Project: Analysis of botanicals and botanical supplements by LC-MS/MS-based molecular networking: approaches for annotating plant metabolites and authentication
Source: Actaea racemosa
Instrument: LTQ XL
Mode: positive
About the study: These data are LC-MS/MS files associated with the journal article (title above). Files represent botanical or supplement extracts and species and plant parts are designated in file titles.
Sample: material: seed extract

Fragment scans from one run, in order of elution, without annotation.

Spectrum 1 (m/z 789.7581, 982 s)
         m/z    abundance
     535.660            7
     571.664            4
     667.701            8
     685.495            4
     711.646            6
     727.760           23
     729.605            3
     745.587           40
     771.652          100

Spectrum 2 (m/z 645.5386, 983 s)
         m/z    abundance
     381.431            9
     397.339           10
     399.313           45
     417.480           36
     435.498           86
     453.470           92
     495.673           32
     513.363           12
     531.557           21
     549.519            9
     567.443           59
     585.634          100
     609.383            9
     627.453           30

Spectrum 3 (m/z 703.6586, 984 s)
         m/z    abundance
     571.527           19
     585.532            8
     625.592           16
     642.742           10
     643.596          100
     644.638            6
     645.641            3
     685.481           11

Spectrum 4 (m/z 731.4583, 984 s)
         m/z    abundance
     379.401            4
     381.422            6
     399.436           15
     435.424           59
     453.430           56
     615.485            4
     617.494           15
     627.600            4
     653.561           91
     671.489          100
     673.552            3
     687.147            4
     687.794            9
     713.585           29

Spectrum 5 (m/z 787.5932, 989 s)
         m/z    abundance
     509.393           10
     569.543           33
     665.620            4
     683.626           16
     725.744            3
     727.553            6
     743.594          100
     769.520           10

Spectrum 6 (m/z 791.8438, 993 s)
         m/z    abundance
     555.670            3
     669.552            8
     687.644            4
     729.682           16
     733.687            4
     747.158            7
     747.818           21
     755.593            4
     773.626          100

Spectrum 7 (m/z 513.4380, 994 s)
         m/z    abundance
     244.258            3
     363.355           11
     381.440           26
     397.205            3
     399.393           21
     417.433           25
     434.848            5
     435.521           89
     459.742            4
     477.467            4
     484.027            4
     495.477          100
     504.065            7
     504.668            7

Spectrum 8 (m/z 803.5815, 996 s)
         m/z    abundance
     567.509           32
     585.623           91
     681.584            3
     699.527           11
     717.642            4
     741.658           54
     759.634           61
     785.617          100

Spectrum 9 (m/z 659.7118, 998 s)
         m/z    abundance
     449.494            8
     509.602           11
     534.824            5
     543.526           32
     544.315           14
     569.571            5
     587.606            5
     599.444            8
     600.609            5
     615.521            5
     620.815            6
     623.489           16
     641.608          100
     642.667           15

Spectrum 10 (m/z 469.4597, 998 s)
         m/z    abundance
     255.198            5
     265.178            9
     275.198            5
     287.355            8
     353.364           11
     361.375            6
     363.344            6
     379.394            9
     381.325            8
     395.402            8
     397.361           16
     415.454            9
     433.363           43
     451.440          100

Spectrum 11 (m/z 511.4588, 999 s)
         m/z    abundance
     295.236            4
     361.222            3
     379.413           10
     397.436           19
     405.500            4
     415.480           14
     433.485           44
     451.453          100
     469.366            4
     475.413           10
     493.459           46

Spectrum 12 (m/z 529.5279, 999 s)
         m/z    abundance
     379.428            5
     397.387           15
     411.135            4
     429.419            3
     433.495           16
     451.492           39
     469.438           13
     487.855           15
     493.449           15
     511.443          100

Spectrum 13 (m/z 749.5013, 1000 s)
         m/z    abundance
     435.369            5
     453.517            4
     617.592            3
     653.579            4
     671.551           21
     689.652           46
     691.600            4
     705.708            4
     713.660            3
     730.975            8
     731.625          100

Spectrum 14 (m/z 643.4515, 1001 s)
         m/z    abundance
     397.422            5
     451.487           18
     493.588           17
     511.462           11
     529.531            4
     553.637            5
     565.718           20
     571.513          100
     581.585            4
     583.446           58
     584.506           12
     607.750            3
     625.595           52

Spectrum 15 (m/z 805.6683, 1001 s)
         m/z    abundance
     569.586            9
     587.647            9
     683.608            5
     689.541            8
     701.658           19
     743.680           46
     745.786            9
     761.640          100
     787.641           86

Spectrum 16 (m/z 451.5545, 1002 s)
         m/z    abundance
     211.209            4
     255.313            3
     293.364            3
     307.185            3
     335.355            6
     377.415           15
     379.457            6
     391.247            6
     393.437            4
     405.493           11
     409.466            4
     420.844           11
     433.416          100
     442.022            3

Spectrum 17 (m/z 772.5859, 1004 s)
         m/z    abundance
     244.177           13
     262.168           13
     433.496           12
     451.543           10
     493.541           13
     511.594            8
     640.542           14
     668.774           10
     676.682            9
     694.699           23
     704.857           16
     712.713           63
     728.755           26
     754.804          100

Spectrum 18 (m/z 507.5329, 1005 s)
         m/z    abundance
     345.407           28
     400.428           17
     413.929           11
     447.468           19
     453.355           22
     461.445           15
     468.356           22
     475.898           22
     476.945           39
     477.736           47
     485.125           24
     489.253          100
     498.153           19
     499.212           23

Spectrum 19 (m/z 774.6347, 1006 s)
         m/z    abundance
     244.093           21
     262.283           33
     363.442            5
     365.450            6
     435.444           36
     495.401           17
     513.393            7
     660.789            5
     678.852           10
     687.357            6
     696.790           26
     714.729           20
     730.510            6
     756.597          100

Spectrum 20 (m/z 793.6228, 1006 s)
         m/z    abundance
     262.248            8
     435.476           10
     454.681            9
     495.352            8
     496.391           27
     514.461           12
     613.712           57
     631.636           11
     707.505           14
     733.648           15
     740.597            8
     749.730           20
     757.640           26
     775.665          100

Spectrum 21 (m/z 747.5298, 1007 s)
         m/z    abundance
     367.247            6
     433.387           22
     451.542           26
     493.542           13
     511.470            6
     529.648           18
     633.509           16
     651.620            8
     669.362           63
     685.765            7
     687.617          100
     703.633           50
     704.673            6
     729.569           72

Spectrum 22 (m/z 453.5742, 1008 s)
         m/z    abundance
     239.138            4
     247.165            4
     257.288            3
     311.320            4
     337.415            6
     347.258            3
     351.436            7
     365.433            7
     379.424            6
     399.437            3
     407.408           11
     417.473           26
     425.470            6
     435.492          100

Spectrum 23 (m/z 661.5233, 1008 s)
         m/z    abundance
     433.337           41
     451.519           55
     469.473           16
     493.438           20
     511.723           32
     547.539           22
     565.379            9
     583.491           62
     601.553           83
     603.514           18
     617.572            8
     624.869           11
     625.575           10
     643.542          100

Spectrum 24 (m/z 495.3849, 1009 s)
         m/z    abundance
     201.193            4
     347.386            3
     375.391            3
     379.275            4
     381.363           11
     399.463            4
     417.395           32
     435.478          100
     477.472           28
     486.091            4

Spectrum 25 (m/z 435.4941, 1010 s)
         m/z    abundance
     239.263           10
     253.206            9
     293.255           10
     309.170            8
     319.328           16
     333.313           10
     337.362            9
     347.415           10
     361.375           12
     363.420           13
     365.429           11
     399.376           16
     405.163            9
     417.415          100

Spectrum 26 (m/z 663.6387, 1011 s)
         m/z    abundance
     253.238            6
     269.327            5
     289.248            4
     381.317            4
     417.499           18
     435.525           33
     495.655            5
     531.627            5
     549.487           15
     567.449           22
     585.478           65
     603.605          100
     627.578            4
     645.584           21

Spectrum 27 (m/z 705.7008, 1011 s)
         m/z    abundance
     587.561            5
     627.757            5
     643.582            6
     644.866           20
     645.606          100
     646.576            4
     687.559           10

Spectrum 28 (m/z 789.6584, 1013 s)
         m/z    abundance
     535.593            5
     553.591            6
     571.620            3
     667.564            8
     685.655            6
     727.648           33
     745.576          100
     771.584           53

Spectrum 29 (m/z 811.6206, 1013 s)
         m/z    abundance
     613.500            8
     643.614            7
     685.572          100
     725.577           13
     767.538           15
     793.565            5

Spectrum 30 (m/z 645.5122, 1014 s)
         m/z    abundance
     399.434            7
     433.674            6
     435.505           76
     453.422           25
     477.568           15
     495.593           45
     513.502            6
     531.288           19
     567.581           17
     573.606           11
     585.047           18
     585.657          100
     601.660            6
     627.309           35

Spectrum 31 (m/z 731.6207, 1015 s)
         m/z    abundance
     219.029            3
     399.476           20
     435.500           52
     453.485          100
     495.397            5
     513.653            5
     617.512            9
     627.728            5
     653.477           42
     671.593           91
     673.617            6
     687.572           22
     713.642           30

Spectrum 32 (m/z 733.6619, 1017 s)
         m/z    abundance
     453.679            3
     454.539            3
     629.577            4
     655.539            6
     673.687           12
     675.547           67
     676.590            9
     689.692            4
     715.555          100
     716.722            5

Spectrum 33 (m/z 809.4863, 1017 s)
         m/z    abundance
     583.560           13
     591.563            6
     623.571            5
     625.636            8
     641.560           53
     665.540            8
     683.656           49
     723.600          100
     765.519           11

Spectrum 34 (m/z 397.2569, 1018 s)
         m/z    abundance
     191.222           27
     199.189           21
     201.145           28
     213.217           19
     243.228           24
     255.284           26
     267.243           18
     291.283           20
     323.244           63
     337.365           32
     353.278           41
     361.405          100
     367.282           23
     388.138           22

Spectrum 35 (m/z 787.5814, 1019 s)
         m/z    abundance
     569.512           31
     683.630           20
     701.591            3
     727.541            4
     743.583          100
     769.707            3

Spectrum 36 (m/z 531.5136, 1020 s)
         m/z    abundance
     201.107            6
     253.148            6
     289.280            9
     311.346            8
     399.296            6
     417.475           34
     435.507           58
     452.781            9
     453.382          100
     471.472           75
     501.062            7
     501.870            7
     513.552           27
     522.541            8

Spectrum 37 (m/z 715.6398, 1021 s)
         m/z    abundance
     625.650            9
     637.596           13
     655.547          100
     656.565           14
     657.600            3
     682.508           12
     685.521           10
     697.569           42
     698.735            6
     700.616           38
     701.603            5

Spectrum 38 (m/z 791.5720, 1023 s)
         m/z    abundance
     555.709            3
     669.634            8
     687.713            8
     729.206            5
     729.807           27
     745.660            4
     747.570          100
     773.037            3
     773.694           51

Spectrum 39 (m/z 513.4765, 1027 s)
         m/z    abundance
     337.417            4
     363.323            4
     381.425           18
     399.442           18
     435.520           81
     453.365          100
     483.276            4
     495.460           62

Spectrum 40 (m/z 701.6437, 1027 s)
         m/z    abundance
     543.521            4
     569.560            6
     583.575            4
     623.637            8
     641.573          100
     642.574            4
     643.636           10
     683.605           71

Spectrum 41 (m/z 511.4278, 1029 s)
         m/z    abundance
     255.013            3
     335.276            4
     359.421            4
     361.388            6
     379.176            6
     393.179            5
     397.338           17
     415.396           11
     433.427           51
     451.428          100
     452.694            5
     475.504            5
     483.363            3
     493.400           56

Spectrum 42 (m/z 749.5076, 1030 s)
         m/z    abundance
     311.210            6
     399.437           16
     417.461           23
     434.857            6
     435.523           55
     452.831            7
     453.500           52
     617.528           18
     653.483           44
     671.512          100
     688.999           14
     689.645           62
     705.549            7
     731.464           55

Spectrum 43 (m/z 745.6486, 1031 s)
         m/z    abundance
     509.469            6
     526.500            4
     527.584           10
     641.754           11
     667.580            4
     683.623            3
     685.188            5
     685.801           17
     701.610          100
     727.600           15

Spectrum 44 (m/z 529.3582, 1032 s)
         m/z    abundance
     267.302            4
     379.392            6
     393.266            4
     397.481           12
     433.357           29
     451.426           55
     469.466           24
     486.717            3
     487.795           23
     493.381           17
     505.666            3
     510.909            6
     511.533          100

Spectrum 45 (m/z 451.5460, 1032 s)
         m/z    abundance
     255.240            4
     291.299            5
     325.356            4
     335.350            7
     349.260            4
     363.356            6
     379.365            5
     381.440            9
     395.311            4
     405.439            9
     415.508           18
     421.198            7
     423.489            9
     433.473          100

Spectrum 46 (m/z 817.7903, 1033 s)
         m/z    abundance
     305.168           27
     365.303          100
     475.509           42
     493.580           11
     535.590           13
     536.477           10
     565.521           11
     655.777           49
     656.706           11
     731.660           13
     747.607           18
     757.768           21
     773.576           22
     799.595           12

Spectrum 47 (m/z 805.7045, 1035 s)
         m/z    abundance
     569.699            5
     587.574            6
     683.604            3
     689.494            3
     701.662            9
     719.570            4
     725.744            8
     743.632           59
     745.625           11
     761.667           82
     769.760            4
     787.601          100

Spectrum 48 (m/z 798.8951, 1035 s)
         m/z    abundance
     583.614           12
     591.674            6
     625.559            9
     641.738           19
     683.638           21
     684.552            6
     723.583            8
     743.682          100
     744.627           16
     765.449           16
     776.470           11
     780.706            7
     787.576           64
     788.623           14

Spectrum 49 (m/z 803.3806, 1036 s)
         m/z    abundance
     525.513            4
     567.639           19
     585.579           49
     699.574           17
     717.562            9
     741.543           42
     743.685            8
     759.639          100
     764.255            5
     785.024           19
     785.638           41
     787.646           33
     788.701           16
     789.748            5

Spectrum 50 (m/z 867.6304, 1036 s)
         m/z    abundance
     551.513            4
     583.515           66
     625.580           86
     641.589            7
     649.459           52
     683.636           46
     691.466           40
     723.481           12
     745.491            4
     781.451            7
     807.619            6
     809.517          100
     823.571           12
     849.636           11

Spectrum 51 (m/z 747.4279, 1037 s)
         m/z    abundance
     415.700           12
     433.428           21
     451.554           36
     469.525            9
     511.573           21
     529.536            9
     643.727            7
     669.461           32
     685.674           14
     687.573          100
     689.655           10
     703.601           68
     711.346           13
     729.518           71

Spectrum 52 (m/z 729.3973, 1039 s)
         m/z    abundance
     397.436            6
     433.413           16
     475.484           11
     493.471           10
     511.000            5
     511.653            6
     595.244            4
     625.577            9
     651.682           18
     667.638           18
     669.565           50
     685.606           59
     693.542            5
     711.641          100

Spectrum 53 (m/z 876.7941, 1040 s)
         m/z    abundance
     304.080            7
     330.169            4
     728.702            6
     760.540            4
     772.720           11
     788.717           11
     790.623            5
     796.860            5
     814.787            9
     816.726            8
     818.784            9
     832.677           23
     840.824           12
     858.719          100

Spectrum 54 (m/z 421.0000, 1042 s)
         m/z    abundance
     173.080            6
     281.298            5
     307.284            9
     321.400            5
     349.105            6
     350.239            5
     361.387           10
     362.809            8
     382.328           12
     390.824          100
     391.482           57
     398.287            9
     399.087           18
     411.726           16

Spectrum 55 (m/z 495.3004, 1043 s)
         m/z    abundance
     337.409            4
     379.221            4
     381.327           12
     407.388            3
     435.495          100
     437.484            4
     477.477           17

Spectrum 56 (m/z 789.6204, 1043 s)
         m/z    abundance
     553.611            9
     570.661            3
     571.631            5
     685.617           36
     727.736            6
     729.662           11
     744.940           17
     745.645          100
     770.550            3
     771.567            7

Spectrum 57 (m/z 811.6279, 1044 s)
         m/z    abundance
     585.647           20
     593.540           10
     625.710            8
     627.530           31
     635.510           13
     643.573           50
     665.462            7
     667.530           14
     685.108            7
     685.734          100
     707.585            9
     725.508           93
     767.493           37
     789.393            7

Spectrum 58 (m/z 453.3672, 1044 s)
         m/z    abundance
     247.231            4
     257.173            4
     309.366            3
     327.253            4
     351.382            5
     365.399            6
     379.433            5
     381.423            8
     383.419            5
     407.451           10
     435.521          100

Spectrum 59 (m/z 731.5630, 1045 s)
         m/z    abundance
     399.393            8
     435.428           42
     452.656            6
     495.582           18
     569.591           20
     627.819            8
     653.564           31
     669.499            6
     671.529          100
     672.600           13
     673.630            9
     685.520           61
     687.677           33
     713.655           84

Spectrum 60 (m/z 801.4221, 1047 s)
         m/z    abundance
     583.468           25
     585.560           15
     643.573           27
     644.576           17
     685.687           20
     697.597           18
     745.629           66
     746.660           76
     757.546          100
     768.557           15
     779.163           23
     789.731           74
     790.705           69
     791.583           15

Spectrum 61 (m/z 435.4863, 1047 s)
         m/z    abundance
     187.227            5
     239.227            8
     253.309            5
     263.168            5
     309.322            7
     319.352            8
     339.371            7
     349.243            6
     361.418           10
     365.435           13
     375.367            5
     377.291            5
     379.390           14
     417.423          100

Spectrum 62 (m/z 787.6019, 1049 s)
         m/z    abundance
     551.711            5
     569.553           31
     683.544           23
     701.621            3
     725.643            8
     727.617           12
     743.618          100
     769.616           23

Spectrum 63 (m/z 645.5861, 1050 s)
         m/z    abundance
     239.182            4
     251.318            3
     351.250            3
     399.375            7
     435.500           51
     453.485           11
     483.826            4
     495.478           28
     513.695            4
     567.575            9
     585.605          100
     609.294            4
     627.734           13

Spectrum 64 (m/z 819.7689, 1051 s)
         m/z    abundance
     365.231            6
     583.594            6
     601.546           17
     715.615           16
     717.603            6
     733.652            6
     747.654           24
     748.656            6
     757.631           25
     761.585           17
     775.667           56
     791.648           17
     792.744            6
     801.574          100

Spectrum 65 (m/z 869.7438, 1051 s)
         m/z    abundance
     553.517           10
     585.649           37
     627.660           56
     643.637           14
     651.530           23
     683.643           12
     685.718          100
     693.450           52
     725.495           13
     743.529           12
     783.521           15
     811.452           23
     825.385           34
     851.722           12

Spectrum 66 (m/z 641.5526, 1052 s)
         m/z    abundance
     287.021          100
     461.359           26
     569.570           24
     583.446            8
     623.527           23

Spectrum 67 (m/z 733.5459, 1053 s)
         m/z    abundance
     437.506            4
     454.552            4
     601.733            3
     629.746            8
     641.592            4
     647.546            9
     655.655           10
     671.581            5
     673.505           65
     675.614           16
     689.685           18
     697.437            7
     701.633           14
     715.621          100

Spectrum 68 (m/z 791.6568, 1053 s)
         m/z    abundance
     555.683            5
     687.721           14
     705.677            3
     729.687           12
     731.578            8
     747.540          100
     773.692           33

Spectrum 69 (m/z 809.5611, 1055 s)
         m/z    abundance
     583.576            9
     591.555            8
     625.628           15
     633.556            7
     641.589           21
     683.671           93
     705.690            7
     723.545           97
     734.231            6
     765.465          100
     766.165            5
     787.447            6
     789.788            6
     791.696            8

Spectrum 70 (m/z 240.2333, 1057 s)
         m/z    abundance
      80.875           21
      94.950           85
      96.938           13
     108.910          100
     123.081           16
     165.124            9
     180.810            5
     183.170           98
     198.181            3
     198.961            3
     212.049            4

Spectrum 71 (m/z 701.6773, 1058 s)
         m/z    abundance
     569.577            4
     623.604            5
     641.637           29
     642.579            4
     643.510           10
     668.670            5
     683.582          100
     684.574            3

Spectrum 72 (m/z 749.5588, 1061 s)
         m/z    abundance
     379.428            6
     399.452            5
     417.257           18
     435.484           58
     453.309           26
     599.557            6
     617.589           16
     653.561           36
     663.667           27
     671.500          100
     689.525           83
     705.823           25
     713.544           12
     731.538           59

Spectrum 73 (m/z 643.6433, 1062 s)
         m/z    abundance
     415.440           13
     433.520           18
     451.402           19
     469.559            4
     475.380           14
     493.410           20
     511.523            5
     518.730            6
     565.610           13
     571.503           22
     583.549           61
     585.656            4
     599.514            5
     625.548          100

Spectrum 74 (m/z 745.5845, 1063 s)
         m/z    abundance
     449.356            4
     491.565            5
     509.608           13
     527.625           21
     623.514            4
     625.649            5
     641.696            9
     667.552            5
     683.581           18
     684.978            4
     685.697           60
     701.652          100
     703.078            7
     727.494           54

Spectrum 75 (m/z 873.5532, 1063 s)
         m/z    abundance
     569.579           92
     707.619            5
     725.686           32
     743.713           11
     751.611            6
     767.656            7
     769.618           18
     785.599           73
     787.727            9
     795.646            9
     811.650           23
     813.747           17
     829.613          100
     855.596           34

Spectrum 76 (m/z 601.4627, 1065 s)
         m/z    abundance
     339.283            8
     361.150            5
     381.277            6
     393.406            6
     397.488           17
     415.475           10
     423.459            5
     433.425           47
     451.442          100
     461.283            5
     469.432           70
     529.372            8
     565.635            8
     583.522           33

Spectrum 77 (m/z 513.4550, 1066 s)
         m/z    abundance
     377.455            3
     379.441            5
     381.395            8
     397.152            5
     399.436           23
     417.469           17
     435.488           79
     439.681            3
     445.077            4
     453.536           90
     477.447            5
     482.755            4
     493.457            3
     495.385          100

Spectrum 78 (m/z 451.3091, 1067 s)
         m/z    abundance
     239.144            6
     253.235            5
     293.294           12
     295.283           10
     321.242           19
     349.430           16
     361.408            9
     377.357            9
     379.382            8
     393.407           11
     405.352            8
     420.968           14
     433.470          100
     442.097           10

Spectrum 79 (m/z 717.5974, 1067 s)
         m/z    abundance
     555.529            4
     571.577           32
     625.585            6
     657.564          100
     658.735            6
     659.772           19
     673.731            4
     685.697            4
     699.569           49

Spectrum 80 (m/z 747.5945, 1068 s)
         m/z    abundance
     433.453           18
     451.415           24
     511.751           11
     529.621           11
     627.594           16
     661.557           11
     669.433           48
     685.617           34
     687.608          100
     689.664           23
     703.565           94
     711.449           17
     729.570           98
     738.582            9

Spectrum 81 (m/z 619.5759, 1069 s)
         m/z    abundance
     265.144            5
     283.082          100
     377.298            4
     451.361           12
     487.462            7
     583.591            5
     601.578           25

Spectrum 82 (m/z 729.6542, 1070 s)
         m/z    abundance
     397.308            3
     415.509           14
     433.442           17
     451.513           15
     475.560           11
     493.455           13
     511.487            4
     625.594           11
     651.629           29
     667.699            6
     669.549           83
     685.613           36
     711.544          100

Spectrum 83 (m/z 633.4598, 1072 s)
         m/z    abundance
     211.261            8
     227.170            7
     255.312            9
     293.300           10
     295.330          100
     323.335           10
     339.342           13
     351.427           21
     365.263           11
     435.519           83
     453.470           66
     471.524           13
     573.537           12
     615.546           13

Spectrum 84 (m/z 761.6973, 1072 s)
         m/z    abundance
     683.595            6
     701.698           16
     703.726           18
     743.570          100

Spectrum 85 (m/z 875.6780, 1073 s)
         m/z    abundance
     553.567           11
     569.629            5
     570.541            8
     571.514           23
     727.702           27
     745.744            4
     769.590           10
     771.763           11
     787.755           57
     789.533            4
     813.549            7
     815.691           13
     831.722          100
     857.603           17

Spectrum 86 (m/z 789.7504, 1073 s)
         m/z    abundance
     553.530            4
     571.544            6
     685.603            9
     727.671           19
     745.653          100
     771.550           21

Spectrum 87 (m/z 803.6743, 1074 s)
         m/z    abundance
     525.493            6
     567.562           20
     585.638           54
     625.721           10
     681.657            8
     685.626           20
     687.563            7
     699.433           19
     725.665           13
     741.727           28
     743.640           57
     745.675            8
     759.670          100
     785.623           83

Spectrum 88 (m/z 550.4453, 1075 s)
         m/z    abundance
     184.023           66
     394.380            4
     462.254            4
     474.519           24
     476.511            4
     492.523            6
     498.516            6
     514.488           28
     516.495           39
     532.485          100

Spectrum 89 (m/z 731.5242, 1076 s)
         m/z    abundance
     435.488           30
     495.544           14
     513.719            4
     627.663            4
     645.670            3
     653.644           11
     671.563          100
     687.551           13
     712.944            5
     713.688           28

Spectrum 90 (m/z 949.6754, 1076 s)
         m/z    abundance
     335.242            8
     407.322           12
     497.358           62
     625.564            6
     731.617            7
     787.641          100
     788.653           29
     863.767           10
     879.706           21
     880.757            7
     889.685            8
     905.634           15
     931.577           13
     949.686           57

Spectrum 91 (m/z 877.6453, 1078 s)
         m/z    abundance
     553.619            6
     554.874           12
     555.607           14
     729.558           19
     747.702            5
     773.630           16
     789.646           52
     791.689            5
     809.634           11
     815.676            7
     817.660           18
     833.001           13
     833.709          100
     859.655           53
